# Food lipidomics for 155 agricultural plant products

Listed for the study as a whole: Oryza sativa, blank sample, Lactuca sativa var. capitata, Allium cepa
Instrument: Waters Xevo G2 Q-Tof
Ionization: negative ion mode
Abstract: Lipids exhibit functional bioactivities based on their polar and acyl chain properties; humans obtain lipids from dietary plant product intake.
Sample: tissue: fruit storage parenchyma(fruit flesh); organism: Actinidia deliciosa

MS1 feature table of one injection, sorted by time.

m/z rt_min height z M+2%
199.946 1.92 2.8e2 - -
99.922 1.93 1.3e2 - -
390.960 1.93 1.2e2 - -
235.917 1.94 3.0e2 - -
184.954 1.96 4.7e2 - -
140.959 1.96 1.6e2 - -
297.973 1.96 1.4e2 - -
121.038 1.97 2.8e2 - -
185.948 1.97 1.0e2 - -
257.982 1.97 4.2e2 - -
173.007 1.97 3.5e2 - -
99.927 1.97 2.7e2 - -
158.976 1.98 3.4e2 - -
199.943 1.98 3.1e2 - -
324.714 1.98 2.2e2 - -
322.714 1.99 3.5e2 - -
458.944 1.99 1.6e2 - -
436.960 1.99 2.2e2 - -
356.915 2.00 1.5e2 - -
100.935 2.01 5.1e2 - -
448.962 2.01 3.1e2 - -
101.934 2.01 1.6e2 - -
681.901 2.01 1.3e2 - -
144.880 2.02 2.4e2 - -
112.013 2.02 1.5e2 - -
142.882 2.03 2.5e2 - -
524.854 2.03 1.4e2 - -
121.041 2.03 1.2e2 - -
200.947 2.03 2.5e2 - -
702.867 2.04 4.5e2 - -
405.033 2.04 3.5e2 - -
147.933 2.04 1.8e2 - -
324.713 2.05 3.7e2 - -
129.020 2.06 4.2e2 - -
144.918 2.06 1.6e2 - -
279.908 2.06 4.5e2 - -
681.919 2.07 1.4e2 - -
195.946 2.07 1.2e2 - -
405.025 2.08 4.6e2 - -
341.900 2.08 1.9e2 - -
